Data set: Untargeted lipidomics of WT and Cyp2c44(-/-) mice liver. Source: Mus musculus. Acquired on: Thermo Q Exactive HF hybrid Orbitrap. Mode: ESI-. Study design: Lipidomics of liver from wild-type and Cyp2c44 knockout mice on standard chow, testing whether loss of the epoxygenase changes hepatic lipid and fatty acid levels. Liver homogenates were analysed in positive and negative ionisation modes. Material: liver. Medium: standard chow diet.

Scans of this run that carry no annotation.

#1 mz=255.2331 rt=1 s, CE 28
63.8076[10] | 255.2333[1000]

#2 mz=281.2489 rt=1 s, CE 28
217.1660[7] | 281.2491[1000]

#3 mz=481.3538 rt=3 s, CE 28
96.0621[462] | 215.1401[1000] | 300.9652[669] | 435.3486[442]

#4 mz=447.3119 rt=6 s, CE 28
61.9884[92] | 138.0399[111] | 217.1698[132] | 217.1911[155] | 447.3124[1000]

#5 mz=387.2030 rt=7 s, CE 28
57.0345[615] | 58.9526[628] | 61.9885[1000] | 105.8701[727] | 204.9472[743] | 287.2172[676]

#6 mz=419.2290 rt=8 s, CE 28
106.0744[213] | 110.8910[198] | 213.0641[1000] | 285.9884[206] | 300.9545[408] | 400.9386[209]

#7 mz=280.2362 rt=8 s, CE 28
61.9882[5] | 70.0577[7] | 70.0622[7] | 71.0131[5] | 195.1395[18] | 217.1776[7] | 227.9831[13] | 280.2369[1000]

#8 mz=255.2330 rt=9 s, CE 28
255.1682[11] | 255.2082[18] | 255.2332[1000] | 255.3128[6]

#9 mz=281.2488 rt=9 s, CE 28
70.3107[11] | 281.2491[1000]

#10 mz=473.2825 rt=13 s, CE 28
60.9263[16] | 88.9187[14] | 217.1896[20] | 346.9684[15] | 396.4748[14] | 473.2832[1000]

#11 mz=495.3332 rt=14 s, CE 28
56.9038[465] | 85.0584[523] | 281.2456[576] | 300.9550[1000]

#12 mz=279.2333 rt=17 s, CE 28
279.1244[11] | 279.1631[7] | 279.2334[1000] | 279.3077[11]

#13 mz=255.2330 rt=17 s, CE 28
255.1270[5] | 255.1531[6] | 255.2332[1000] | 255.2979[11]

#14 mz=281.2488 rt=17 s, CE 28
281.1737[7] | 281.2491[1000] | 281.3210[6]

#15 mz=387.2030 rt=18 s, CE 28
52.0629[533] | 61.8873[481] | 63.0910[481] | 115.0323[532] | 135.9752[499] | 153.9468[553] | 162.0571[628] | 300.9594[1000]

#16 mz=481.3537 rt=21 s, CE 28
69.9762[385] | 86.0468[451] | 123.5889[396] | 151.4729[365] | 163.2714[448] | 214.5463[1000] | 300.9733[499]

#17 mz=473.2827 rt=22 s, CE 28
60.0553[13] | 112.0164[18] | 214.9530[37] | 300.9556[23] | 473.2833[1000]

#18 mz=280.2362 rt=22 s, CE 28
59.0143[5] | 61.9883[7] | 70.0577[7] | 70.0621[7] | 71.0126[6] | 111.0454[5] | 123.0457[5] | 195.1390[18] | 217.1970[7] | 227.9835[13] | 262.2250[5] | 263.1277[5] | 280.2368[1000]

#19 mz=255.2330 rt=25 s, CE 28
255.1324[5] | 255.1682[10] | 255.1999[14] | 255.2333[1000] | 255.3138[5]

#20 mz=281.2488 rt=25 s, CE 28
70.3107[10] | 281.2491[1000]

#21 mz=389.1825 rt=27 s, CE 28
61.9324[435] | 61.9882[959] | 111.0640[429] | 217.1968[1000] | 325.8081[490]

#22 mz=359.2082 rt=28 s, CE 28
59.0140[273] | 61.9881[1000] | 169.8735[259] | 171.1007[320] | 300.9525[369] | 338.6886[262] | 339.6725[279] | 359.2083[306]

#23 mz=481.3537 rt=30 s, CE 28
124.0994[494] | 236.8095[508] | 253.1782[565] | 270.2048[535] | 300.9565[1000]

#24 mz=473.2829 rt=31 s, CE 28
52.5878[24] | 52.5903[26] | 69.1666[18] | 83.5426[19] | 215.6347[24] | 215.6556[35] | 300.9506[20] | 378.8373[18] | 473.2835[1000]

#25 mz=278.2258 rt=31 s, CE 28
59.0140[394] | 61.9882[606] | 71.0127[450] | 136.8351[276] | 141.0568[287] | 181.1617[254] | 216.9954[491] | 221.1549[1000] | 260.1354[262]

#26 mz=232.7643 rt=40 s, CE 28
132.8682[764] | 134.8658[1000] | 232.7642[370]

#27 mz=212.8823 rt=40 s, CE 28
68.9949[52] | 112.9860[247] | 118.8955[488] | 141.8954[42] | 151.1134[38] | 168.8921[73] | 168.9897[1000] | 169.0876[35] | 169.1240[57] | 212.8817[273]

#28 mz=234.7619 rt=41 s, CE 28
132.8682[198] | 134.8658[1000] | 136.8631[431] | 216.1240[33] | 234.7620[356]

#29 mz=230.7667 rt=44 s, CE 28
59.0142[70] | 132.8682[1000] | 184.9508[157] | 217.2105[38] | 230.7665[248]

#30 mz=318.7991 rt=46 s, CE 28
53.0532[65] | 83.9669[83] | 128.8787[1000] | 172.8682[811] | 217.2182[125] | 273.1352[136]

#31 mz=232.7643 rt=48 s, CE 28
99.9258[35] | 129.9365[31] | 132.8682[742] | 134.8657[1000] | 144.9598[32] | 157.9313[32] | 175.9414[35] | 187.9411[34] | 214.8041[44] | 232.7640[387]

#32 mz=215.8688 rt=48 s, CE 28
59.0140[58] | 73.0290[33] | 124.8918[35] | 125.8736[1000] | 126.8812[38] | 153.0920[46] | 153.1282[60] | 157.8633[139] | 171.1023[65] | 188.8947[81]

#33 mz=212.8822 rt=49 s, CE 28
68.9949[50] | 112.9860[158] | 118.8954[299] | 168.8918[35] | 168.9896[1000] | 169.0869[30] | 169.1234[41] | 212.8819[192]

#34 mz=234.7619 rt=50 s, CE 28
132.8685[196] | 134.8658[1000] | 136.8631[483] | 217.9983[49] | 234.7619[377]

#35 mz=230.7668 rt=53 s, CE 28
59.0140[63] | 73.0284[31] | 97.0663[31] | 125.8737[48] | 132.8682[1000] | 184.9514[130] | 230.7662[264]

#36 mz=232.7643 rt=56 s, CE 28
99.9262[44] | 100.9338[34] | 132.8682[656] | 134.8657[1000] | 157.9314[48] | 175.9421[47] | 176.9414[33] | 186.9345[36] | 187.9401[65] | 188.9429[56] | 232.7642[363]

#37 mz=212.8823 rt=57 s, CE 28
68.9948[31] | 112.9861[132] | 118.8954[296] | 168.8924[39] | 168.9897[1000] | 169.1237[31] | 212.8820[142]

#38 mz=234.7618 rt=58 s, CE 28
132.8682[178] | 134.8658[1000] | 136.8630[446] | 217.2121[49] | 234.7619[339]

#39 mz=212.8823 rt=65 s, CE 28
112.9859[107] | 118.8954[213] | 168.8925[36] | 168.9896[1000] | 169.0875[38] | 169.1234[30] | 212.8820[145]

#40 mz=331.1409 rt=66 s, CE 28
59.0140[619] | 68.9950[465] | 87.0091[559] | 99.0453[552] | 112.9860[1000] | 217.2139[460] | 258.8209[281] | 285.1363[316] | 300.9516[370] | 331.1383[730]
